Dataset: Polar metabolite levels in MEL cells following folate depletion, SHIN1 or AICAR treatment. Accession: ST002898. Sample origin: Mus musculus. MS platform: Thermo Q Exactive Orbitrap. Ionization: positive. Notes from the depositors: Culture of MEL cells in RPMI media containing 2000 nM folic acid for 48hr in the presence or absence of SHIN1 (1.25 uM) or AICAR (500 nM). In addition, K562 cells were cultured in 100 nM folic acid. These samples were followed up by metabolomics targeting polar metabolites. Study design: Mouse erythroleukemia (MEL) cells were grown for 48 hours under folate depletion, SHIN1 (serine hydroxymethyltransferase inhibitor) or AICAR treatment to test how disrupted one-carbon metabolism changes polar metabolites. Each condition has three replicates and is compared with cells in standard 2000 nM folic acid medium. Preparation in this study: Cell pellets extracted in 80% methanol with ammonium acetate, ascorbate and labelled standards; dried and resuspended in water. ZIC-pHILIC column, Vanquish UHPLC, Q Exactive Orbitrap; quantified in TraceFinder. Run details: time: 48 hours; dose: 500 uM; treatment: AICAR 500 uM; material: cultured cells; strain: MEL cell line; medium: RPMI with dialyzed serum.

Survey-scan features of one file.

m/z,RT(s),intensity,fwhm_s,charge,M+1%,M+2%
91.717,106,6.8e5,16,-,-,-
468.390,106,6.5e5,6,1,12,-
335.011,106,6.4e5,6,-,-,-
729.591,106,6.3e5,23,-,-,-
674.511,106,6.0e5,13,-,-,-
802.594,106,5.9e5,13,-,-,-
424.363,106,5.7e5,14,1,11,-
84.732,106,5.4e5,27,-,-,-
714.507,106,5.1e5,16,-,-,-
85.842,106,4.1e5,20,-,-,-
86.726,106,4.1e5,10,-,-,-
92.733,106,3.8e5,14,-,-,-
482.405,106,3.7e5,13,-,-,-
78.391,106,3.6e5,11,-,-,-
79.952,106,3.0e5,7,-,-,-
84.172,106,3.0e5,7,-,-,-
82.731,106,2.9e5,11,-,-,-
406.353,106,2.4e5,14,-,-,-
436.400,106,4.7e5,16,1,18,-
420.332,106,3.8e5,14,1,19,-
502.374,106,2.9e5,11,1,17,-
692.522,108,2.3e6,19,1,37,-
793.593,108,2.1e6,16,-,-,-
81.506,108,1.9e6,23,-,-,-
742.575,108,1.9e6,22,1,57,-
702.506,108,1.9e6,17,-,-,-
739.511,108,1.3e6,14,-,-,-
796.583,108,1.3e6,19,-,-,-
690.507,108,1.3e6,22,-,-,-
78.504,108,7.9e5,24,-,-,-
87.174,108,6.6e5,22,-,-,-
79.841,108,5.8e5,11,-,-,-
82.952,108,5.2e5,23,-,-,-
383.204,108,5.0e5,11,-,-,-
650.475,108,5.0e5,6,-,-,-
81.169,108,4.6e5,19,-,-,-
703.546,108,4.3e5,10,-,-,-
701.531,108,4.1e5,9,-,-,-
406.280,108,3.8e5,10,1,16,-
824.616,108,3.5e5,9,-,-,-
190.108,108,3.3e5,7,-,-,-
185.081,108,3.2e5,9,-,-,-
81.281,108,3.0e5,7,-,-,-
799.638,108,3.0e5,9,-,-,-
344.157,108,2.5e5,9,-,-,-
83.063,108,2.5e5,13,-,-,-
352.321,108,3.2e5,13,1,14,-
800.615,109,1.9e6,32,-,-,-
752.557,109,1.8e6,32,-,-,-
837.618,109,1.2e6,20,-,-,-
434.384,109,7.0e5,13,-,-,-
778.575,109,6.8e5,27,-,-,-
764.557,109,6.3e5,10,-,-,-
677.494,109,5.8e5,13,-,-,-
125.000,109,5.6e5,29,-,-,-
380.337,109,5.6e5,16,-,-,-
756.586,109,5.6e5,16,-,-,-
726.506,109,4.9e5,19,-,-,-
78.278,109,4.5e5,16,-,-,-
432.238,109,4.0e5,13,-,-,-
294.206,109,3.3e5,12,-,-,-
414.322,109,2.7e5,13,-,-,-
308.280,109,2.6e5,12,-,-,-
458.348,109,2.5e5,11,1,21,-
350.327,109,2.5e5,9,-,-,-
354.285,109,2.4e5,4,-,-,-
408.368,110,1.9e6,16,1,30,3
84.619,110,1.4e6,33,-,-,-
343.154,110,1.1e6,10,-,-,-
379.252,110,1.0e6,11,-,-,-
87.509,110,8.2e5,27,-,-,-
797.587,110,6.5e5,17,-,-,-
331.002,110,6.0e5,10,-,-,-
360.181,110,5.6e5,12,-,-,-
840.645,110,5.1e5,10,-,-,-
322.186,110,4.6e5,9,-,-,-
297.082,110,4.2e5,10,-,-,-
325.212,110,3.9e5,14,-,-,-
336.326,110,3.7e5,16,1,16,-
417.357,110,3.4e5,14,1,20,-
79.837,110,2.8e5,6,-,-,-
466.175,110,2.6e5,9,-,-,-
291.253,110,2.6e5,9,-,-,-
401.341,110,2.5e5,16,-,-,-
361.184,110,2.5e5,4,-,-,-
275.113,111,9.8e5,10,1,7,-
526.432,111,2.7e5,14,-,-,-
532.385,111,2.7e5,11,-,-,-
356.280,111,2.6e5,12,-,-,-
391.342,112,1.7e6,13,1,27,-
327.008,112,1.6e6,9,-,-,-
305.159,112,1.5e6,7,1,18,-
87.398,112,1.5e6,29,-,-,-
701.559,112,1.3e6,20,-,-,-
421.317,112,1.1e6,17,1,30,-
392.255,112,1.0e6,9,-,-,-
259.154,112,9.8e5,13,-,-,-
304.175,112,9.6e5,10,-,-,-
822.635,112,9.2e5,22,1,42,-
484.191,112,8.4e5,10,1,41,-
691.510,112,6.8e5,20,-,-,-
223.064,112,5.7e5,13,-,-,-
664.528,112,5.1e5,17,-,-,-
585.271,112,4.4e5,9,-,-,-
78.502,112,4.2e5,27,-,-,-
348.202,112,4.2e5,9,-,-,-
438.379,112,3.7e5,10,-,-,-
249.185,112,3.6e5,9,-,-,-
335.279,112,3.5e5,14,-,-,-
354.337,112,3.2e5,11,-,-,-
87.063,112,2.9e5,9,-,-,-
306.155,112,2.8e5,12,-,-,-
370.295,112,2.6e5,9,-,-,-
434.313,112,2.4e5,12,1,19,-
413.324,112,4.0e5,16,-,-,-
363.310,112,3.5e5,16,1,20,-
329.005,113,2.0e6,9,-,-,-
815.636,113,1.9e6,52,-,-,-
311.196,113,8.9e5,10,-,-,-
409.281,113,5.3e5,11,1,9,-
316.321,113,5.1e5,13,-,-,-
689.559,113,4.7e5,22,-,-,-
749.583,113,4.7e5,20,-,-,-
387.193,113,4.5e5,10,1,15,-
82.954,113,4.4e5,33,-,-,-
327.141,113,4.1e5,9,-,-,-
305.247,113,4.0e5,13,-,-,-
376.234,113,3.9e5,12,-,-,-
394.353,113,3.8e5,17,-,-,-
755.576,113,3.7e5,6,-,-,-
343.188,113,2.8e5,13,-,-,-
334.186,113,2.7e5,12,-,-,-
299.161,113,2.7e5,9,-,-,-
345.185,113,2.5e5,12,-,-,-
415.212,115,5.6e5,14,-,-,-
171.138,115,5.3e5,10,-,-,-
649.632,115,3.9e5,7,-,-,-
297.181,115,3.4e5,12,-,-,-
255.061,115,3.3e5,10,-,-,-
269.175,115,3.2e5,3,-,-,-
530.289,115,2.9e5,12,-,-,-
362.181,115,2.9e5,7,-,-,-
384.295,115,2.8e5,6,-,-,-
344.098,115,2.7e5,6,-,-,-
449.349,115,2.4e5,19,-,-,-
736.577,116,1.2e6,40,-,-,-
283.165,116,5.5e5,12,-,-,-
211.169,116,5.3e5,13,-,-,-
152.047,116,4.8e5,12,-,-,-
358.368,116,3.6e5,20,-,-,-
288.253,116,3.1e5,10,-,-,-
267.207,116,2.7e5,10,-,-,-
320.170,116,5.1e5,9,-,-,-
311.233,118,1.3e6,11,-,-,-
239.128,118,1.1e6,9,-,-,-
733.589,118,1.0e6,14,-,-,-
508.377,118,1.0e6,16,-,-,-
754.573,118,8.8e5,35,-,-,-
568.340,118,6.5e5,12,-,-,-
570.355,118,6.3e5,13,-,-,-
438.298,118,5.8e5,13,-,-,-
183.078,118,5.7e5,6,-,-,-
356.352,118,5.3e5,10,-,-,-
325.249,118,5.1e5,8,-,-,-
466.136,118,4.5e5,9,-,-,-
706.571,118,4.0e5,7,-,-,-
81.618,118,3.9e5,6,-,-,-
839.633,118,3.5e5,13,-,-,-
311.186,118,3.4e5,7,-,-,-
779.577,118,3.3e5,6,-,-,-
310.150,118,3.2e5,6,-,-,-
722.562,118,3.2e5,9,-,-,-
294.152,118,2.8e5,4,-,-,-
357.236,118,2.7e5,12,-,-,-
426.124,118,2.6e5,7,-,-,-
502.293,118,2.6e5,10,-,-,-
335.222,118,2.5e5,4,-,-,-
83.066,118,2.4e5,6,-,-,-
339.228,118,2.4e5,4,-,-,-
280.175,118,5.6e5,8,-,-,-
288.290,119,1.3e6,16,1,18,-
283.202,119,9.9e5,9,1,8,-
158.154,119,8.7e5,9,-,-,-
192.138,119,8.4e5,9,-,-,-
798.635,119,8.1e5,55,-,-,-
82.956,119,8.0e5,19,-,-,-
86.096,119,7.6e5,6,-,-,-
728.558,119,7.2e5,26,1,42,-
544.340,119,7.2e5,14,1,27,-
259.021,119,6.7e5,7,-,-,-
546.356,119,6.6e5,14,1,34,-
727.546,119,6.3e5,35,-,-,-
675.543,119,6.2e5,19,-,-,-
236.149,119,6.0e5,7,-,-,-
703.546,119,5.8e5,20,-,-,-
272.186,119,5.3e5,6,-,-,-
309.227,119,4.8e5,7,-,-,-
237.160,119,4.4e5,9,-,-,-
466.329,119,4.3e5,19,-,-,-
776.555,119,4.2e5,7,-,-,-
